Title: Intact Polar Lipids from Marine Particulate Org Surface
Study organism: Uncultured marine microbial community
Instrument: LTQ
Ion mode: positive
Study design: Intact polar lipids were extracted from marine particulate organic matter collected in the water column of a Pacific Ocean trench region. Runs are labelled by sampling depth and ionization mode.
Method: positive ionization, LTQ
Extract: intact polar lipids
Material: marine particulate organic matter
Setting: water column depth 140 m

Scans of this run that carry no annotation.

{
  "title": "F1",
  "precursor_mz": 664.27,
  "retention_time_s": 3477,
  "Mz": [496.398, 551.249, 552.246, 607.542, 608.326],
  "int": [35, 131, 435, 387, 1000]
}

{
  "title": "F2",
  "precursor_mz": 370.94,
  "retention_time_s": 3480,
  "Mz": [116.946, 194.929, 268.928, 294.985, 310.970, 314.130, 324.390, 328.949, 352.993],
  "int": [39, 387, 105, 124, 257, 33, 55, 1000, 271]
}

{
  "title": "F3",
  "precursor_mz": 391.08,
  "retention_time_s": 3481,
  "Mz": [112.981, 148.958, 167.009, 278.997, 372.012],
  "int": [72, 1000, 267, 390, 84]
}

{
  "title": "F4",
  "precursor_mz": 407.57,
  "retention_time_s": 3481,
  "Mz": [171.070, 194.917, 213.114, 293.005, 295.135, 303.295, 335.099, 336.258, 337.161, 346.840, 347.946, 351.311, 360.843, 362.326, 363.312, 370.321, 378.733, 387.039, 389.002, 390.080, 390.980],
  "int": [38, 1000, 68, 75, 35, 30, 78, 52, 38, 949, 41, 188, 170, 47, 46, 32, 42, 56, 424, 197, 34]
}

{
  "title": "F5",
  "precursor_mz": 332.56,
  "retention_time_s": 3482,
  "Mz": [91.060, 138.107, 148.995, 194.879, 197.010, 240.223, 241.283, 255.220, 271.235, 271.958, 272.965, 285.063, 285.996, 287.139, 289.991, 290.994, 296.682, 313.178, 314.337, 315.045, 316.120],
  "int": [32, 36, 52, 71, 31, 538, 93, 43, 188, 230, 801, 33, 76, 66, 113, 59, 63, 161, 353, 1000, 47]
}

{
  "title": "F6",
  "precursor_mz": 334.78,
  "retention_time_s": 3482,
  "Mz": [149.000, 194.993, 215.002, 220.953, 241.170, 242.249, 257.106, 261.053, 266.912, 272.929, 273.913, 274.819, 276.197, 287.999, 288.926, 290.997, 292.078, 293.053, 298.784, 306.170, 315.326, 316.927, 318.134],
  "int": [42, 32, 31, 83, 89, 33, 31, 71, 43, 264, 793, 1000, 42, 51, 89, 46, 164, 66, 148, 32, 32, 767, 73]
}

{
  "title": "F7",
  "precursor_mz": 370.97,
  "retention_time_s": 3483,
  "Mz": [133.013, 177.094, 195.032, 221.106, 237.128, 264.777, 268.757, 283.134, 294.871, 310.937, 316.948, 327.176, 329.057, 351.090, 352.090, 353.125, 368.990],
  "int": [589, 766, 210, 182, 40, 240, 58, 214, 85, 180, 38, 411, 1000, 113, 42, 321, 35]
}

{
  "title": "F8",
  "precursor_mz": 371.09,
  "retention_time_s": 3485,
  "Mz": [116.982, 195.047, 203.038, 268.938, 294.999, 310.940, 328.959, 330.033, 352.968, 354.057],
  "int": [41, 393, 33, 82, 130, 294, 1000, 50, 249, 30]
}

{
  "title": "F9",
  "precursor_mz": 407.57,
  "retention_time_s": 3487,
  "Mz": [116.924, 195.049, 221.012, 237.076, 293.026, 295.093, 335.259, 336.316, 346.903, 347.906, 351.070, 360.822, 361.905, 363.151, 364.442, 371.088, 378.675, 388.452, 389.181, 390.084, 393.395],
  "int": [47, 990, 35, 39, 134, 49, 30, 40, 1000, 95, 175, 253, 41, 79, 193, 50, 50, 99, 415, 137, 34]
}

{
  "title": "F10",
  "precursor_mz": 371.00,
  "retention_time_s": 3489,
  "Mz": [133.000, 195.022, 268.907, 295.044, 311.068, 329.029, 353.043],
  "int": [40, 196, 37, 65, 174, 1000, 131]
}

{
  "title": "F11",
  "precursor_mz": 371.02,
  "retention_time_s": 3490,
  "Mz": [116.931, 194.974, 252.838, 268.849, 294.918, 310.956, 328.999, 352.973],
  "int": [32, 402, 34, 84, 129, 274, 1000, 261]
}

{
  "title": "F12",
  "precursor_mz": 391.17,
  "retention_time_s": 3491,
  "Mz": [113.057, 148.950, 167.003, 278.981, 372.079],
  "int": [77, 1000, 263, 390, 63]
}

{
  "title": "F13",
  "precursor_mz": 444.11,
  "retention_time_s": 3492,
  "Mz": [195.038, 217.036, 248.921, 267.082, 288.884, 301.004, 306.994, 308.966, 314.919, 324.854, 329.245, 346.849, 356.912, 358.824, 369.801, 371.071, 374.768, 381.125, 383.076, 384.053, 388.399, 397.032, 398.184, 399.176, 400.071, 401.078, 403.057, 406.811, 408.243, 408.919, 412.784, 415.169, 424.984, 426.154, 427.205, 428.959],
  "int": [54, 50, 61, 51, 71, 37, 45, 68, 47, 54, 62, 41, 41, 39, 51, 57, 41, 41, 361, 110, 65, 98, 59, 214, 46, 35, 36, 62, 63, 74, 33, 75, 255, 310, 1000, 126]
}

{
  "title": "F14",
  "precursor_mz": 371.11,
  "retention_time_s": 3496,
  "Mz": [133.049, 177.131, 194.956, 268.946, 283.292, 295.038, 311.038, 327.179, 328.968, 353.068],
  "int": [104, 80, 183, 39, 33, 58, 167, 40, 1000, 118]
}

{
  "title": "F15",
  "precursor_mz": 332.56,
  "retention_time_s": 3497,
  "Mz": [157.027, 166.870, 194.997, 241.268, 255.071, 268.866, 271.256, 272.109, 273.033, 286.235, 287.031, 291.141, 297.155, 312.999, 314.206, 314.984, 316.140],
  "int": [59, 41, 191, 53, 34, 31, 138, 353, 550, 54, 62, 52, 51, 127, 297, 1000, 52]
}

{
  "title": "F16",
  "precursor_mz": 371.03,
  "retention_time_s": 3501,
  "Mz": [133.036, 177.104, 194.915, 221.077, 265.124, 268.910, 283.131, 295.002, 311.068, 327.146, 328.932, 350.890, 353.032],
  "int": [286, 222, 233, 40, 103, 40, 99, 61, 138, 120, 1000, 32, 186]
}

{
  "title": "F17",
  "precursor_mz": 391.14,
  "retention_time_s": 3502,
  "Mz": [113.000, 148.978, 166.913, 260.130, 260.838, 279.015, 371.961],
  "int": [66, 1000, 246, 50, 83, 354, 77]
}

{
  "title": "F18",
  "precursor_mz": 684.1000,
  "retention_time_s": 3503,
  "Mz": [267.055, 281.088, 324.977, 341.003, 341.997, 355.013, 428.948, 430.081, 628.946, 665.472, 666.359],
  "int": [50, 35, 36, 462, 73, 213, 1000, 159, 69, 109, 134]
}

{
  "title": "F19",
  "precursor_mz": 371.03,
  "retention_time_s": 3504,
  "Mz": [116.985, 194.936, 268.926, 294.937, 310.951, 328.993, 352.963],
  "int": [32, 365, 78, 115, 248, 1000, 237]
}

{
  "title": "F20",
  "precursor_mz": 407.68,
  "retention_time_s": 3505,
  "Mz": [164.988, 170.894, 195.021, 213.188, 220.895, 275.052, 293.031, 294.866, 312.795, 336.392, 341.042, 346.876, 347.773, 351.047, 352.401, 360.855, 363.064, 389.005, 390.139, 391.106],
  "int": [32, 35, 1000, 58, 31, 36, 58, 63, 40, 48, 35, 676, 84, 189, 39, 275, 43, 494, 144, 45]
}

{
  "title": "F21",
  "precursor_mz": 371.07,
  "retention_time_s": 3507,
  "Mz": [131.043, 133.035, 177.114, 195.054, 221.079, 264.879, 268.832, 283.196, 295.102, 311.045, 327.167, 329.026, 350.967, 353.072],
  "int": [36, 230, 243, 156, 43, 66, 37, 89, 31, 257, 150, 1000, 63, 134]
}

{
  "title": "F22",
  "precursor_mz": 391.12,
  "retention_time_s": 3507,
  "Mz": [112.970, 148.935, 166.934, 260.002, 260.735, 278.998, 372.036],
  "int": [71, 1000, 268, 33, 106, 406, 84]
}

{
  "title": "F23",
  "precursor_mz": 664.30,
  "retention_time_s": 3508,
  "Mz": [551.405, 552.261, 607.449, 608.334],
  "int": [126, 344, 178, 1000]
}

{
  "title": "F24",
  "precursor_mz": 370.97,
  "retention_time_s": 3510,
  "Mz": [116.964, 195.042, 268.884, 295.031, 310.977, 324.347, 328.918, 352.994],
  "int": [35, 366, 86, 103, 268, 34, 1000, 289]
}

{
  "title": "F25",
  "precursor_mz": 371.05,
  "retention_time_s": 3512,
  "Mz": [133.057, 177.076, 195.040, 221.174, 283.116, 294.996, 311.054, 327.249, 329.013, 353.124],
  "int": [113, 98, 194, 33, 51, 73, 205, 54, 1000, 85]
}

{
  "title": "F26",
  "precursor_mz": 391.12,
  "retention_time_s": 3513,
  "Mz": [112.948, 148.919, 166.948, 278.991, 371.958],
  "int": [65, 1000, 245, 397, 87]
}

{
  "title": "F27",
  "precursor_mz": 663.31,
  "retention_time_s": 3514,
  "Mz": [495.221, 551.209, 552.310, 607.272, 608.300],
  "int": [42, 399, 65, 1000, 144]
}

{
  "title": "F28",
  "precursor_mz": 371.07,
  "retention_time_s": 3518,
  "Mz": [133.071, 135.169, 177.014, 195.129, 221.250, 237.112, 265.108, 266.866, 275.003, 283.124, 285.928, 309.237, 310.989, 315.242, 327.248, 329.077, 342.918, 351.028, 353.205, 369.037],
  "int": [907, 71, 1000, 47, 200, 43, 160, 55, 49, 660, 44, 35, 125, 152, 359, 597, 47, 127, 145, 40]
}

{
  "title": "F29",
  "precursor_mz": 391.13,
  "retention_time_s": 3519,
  "Mz": [113.015, 148.952, 166.996, 260.083, 260.830, 278.979, 371.981],
  "int": [68, 1000, 241, 51, 81, 374, 76]
}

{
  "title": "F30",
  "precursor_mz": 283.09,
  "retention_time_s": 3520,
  "Mz": [89.054, 132.983, 177.110, 195.048, 221.206, 239.050, 265.101],
  "int": [578, 1000, 807, 179, 62, 179, 157]
}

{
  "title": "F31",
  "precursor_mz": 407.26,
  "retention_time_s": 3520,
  "Mz": [116.957, 170.961, 195.016, 212.088, 213.066, 290.078, 293.021, 295.168, 304.888, 319.961, 336.323, 346.782, 347.938, 351.081, 360.951, 362.350, 363.100, 364.112, 364.964, 370.090, 371.022, 388.273, 389.133, 390.063],
  "int": [93, 48, 766, 75, 82, 43, 84, 53, 35, 33, 41, 1000, 44, 189, 201, 44, 37, 194, 72, 32, 53, 137, 726, 146]
}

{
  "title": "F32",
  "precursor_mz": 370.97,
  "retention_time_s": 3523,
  "Mz": [132.985, 177.109, 195.020, 268.973, 295.030, 310.969, 328.962, 353.009],
  "int": [40, 47, 196, 38, 60, 189, 1000, 125]
}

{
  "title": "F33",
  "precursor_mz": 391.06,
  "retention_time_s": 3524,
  "Mz": [113.029, 148.951, 167.015, 260.713, 279.035, 371.962],
  "int": [71, 1000, 255, 104, 379, 96]
}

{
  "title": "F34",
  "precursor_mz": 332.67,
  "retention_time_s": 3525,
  "Mz": [171.043, 194.934, 240.265, 241.243, 269.048, 270.099, 271.269, 271.946, 272.982, 274.175, 285.709, 287.016, 290.028, 290.929, 296.266, 297.226, 313.341, 314.225, 315.018, 315.990],
  "int": [37, 48, 362, 69, 36, 31, 124, 269, 948, 39, 71, 96, 69, 80, 46, 45, 87, 219, 1000, 64]
}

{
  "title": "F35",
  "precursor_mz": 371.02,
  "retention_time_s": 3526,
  "Mz": [116.960, 194.943, 252.800, 268.884, 294.969, 310.946, 328.964, 352.998],
  "int": [35, 382, 36, 90, 119, 269, 1000, 268]
}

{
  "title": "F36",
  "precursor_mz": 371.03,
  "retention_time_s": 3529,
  "Mz": [131.079, 133.051, 175.122, 177.095, 179.200, 184.993, 195.075, 221.141, 239.109, 265.060, 266.791, 271.164, 276.895, 283.220, 309.184, 310.924, 315.327, 327.143, 329.149, 336.319, 342.982, 350.992, 352.138, 353.134, 357.260, 368.789],
  "int": [49, 1000, 53, 803, 56, 57, 43, 296, 47, 266, 32, 37, 88, 448, 103, 84, 71, 502, 360, 56, 77, 188, 135, 313, 33, 48]
}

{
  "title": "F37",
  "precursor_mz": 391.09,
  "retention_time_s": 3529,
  "Mz": [112.985, 148.908, 166.933, 279.000, 372.028],
  "int": [63, 1000, 250, 353, 85]
}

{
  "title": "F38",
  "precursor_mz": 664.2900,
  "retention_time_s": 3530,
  "Mz": [496.364, 551.432, 552.340, 607.444, 608.305],
  "int": [39, 155, 343, 234, 1000]
}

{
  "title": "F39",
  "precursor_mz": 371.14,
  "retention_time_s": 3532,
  "Mz": [116.919, 195.059, 268.907, 294.981, 310.980, 328.933, 330.061, 352.988, 353.966],
  "int": [32, 382, 83, 115, 250, 1000, 63, 249, 31]
}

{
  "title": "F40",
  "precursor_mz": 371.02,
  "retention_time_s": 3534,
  "Mz": [133.050, 176.992, 194.998, 268.952, 283.214, 294.906, 311.001, 328.949, 353.063],
  "int": [85, 76, 208, 31, 43, 69, 177, 1000, 132]
}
